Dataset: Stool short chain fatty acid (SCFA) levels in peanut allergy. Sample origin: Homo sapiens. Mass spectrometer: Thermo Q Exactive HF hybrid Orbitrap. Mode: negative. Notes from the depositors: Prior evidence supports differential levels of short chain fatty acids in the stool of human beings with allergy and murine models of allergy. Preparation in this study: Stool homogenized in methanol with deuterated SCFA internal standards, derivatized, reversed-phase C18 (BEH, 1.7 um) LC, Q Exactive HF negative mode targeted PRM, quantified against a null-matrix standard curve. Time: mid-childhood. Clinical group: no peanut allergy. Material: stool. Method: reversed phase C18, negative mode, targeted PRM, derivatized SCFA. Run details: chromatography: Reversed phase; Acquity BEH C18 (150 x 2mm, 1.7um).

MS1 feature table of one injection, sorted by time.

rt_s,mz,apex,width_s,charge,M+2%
565,189.9214,2.0e4,5,-,-
565,212.9788,1.8e4,13,-,-
565,243.9469,1.7e4,12,-,-
565,204.0774,2.6e4,5,-,-
565,151.0696,2.5e4,3,-,-
565,297.1106,2.2e4,6,-,-
565,233.1041,2.1e4,7,-,-
565,256.1205,2.1e4,5,-,-
565,194.0929,2.1e4,4,-,-
565,258.1108,2.1e4,6,-,-
565,315.1213,1.6e4,6,-,-
565,179.9355,1.6e4,12,-,-
566,163.9073,2.1e4,4,-,-
566,272.0809,2.9e4,5,-,-
566,199.8045,2.3e4,15,-,-
566,351.0088,1.2e4,6,-,-
566,182.9880,1.1e4,11,-,-
566,245.0905,4.0e4,4,-,-
567,237.9303,1.8e4,12,-,-
567,225.0549,1.3e4,7,-,-
567,274.0780,1.1e4,3,-,-
567,220.1466,1.0e4,3,-,-
567,225.0992,1.5e4,5,-,-
567,328.1167,1.4e4,4,-,-
567,244.0951,1.4e4,8,-,-
567,162.0494,1.3e4,3,-,-
567,209.1040,1.2e4,5,-,-
567,189.9232,1.0e4,4,-,-
567,162.8382,2.4e4,43,-,-
567,374.9068,1.3e4,6,-,-
568,262.9117,1.7e4,10,-,-
568,171.8308,1.5e4,3,-,-
568,151.0391,1.4e4,6,-,-
568,255.8220,3.4e4,13,-,-
568,409.0906,1.8e4,5,-,-
568,182.8993,1.3e4,3,-,-
568,172.9405,1.2e4,3,-,-
568,192.0409,1.2e4,3,-,-
569,291.1212,1.3e4,4,-,-
569,265.8900,1.2e4,7,-,-
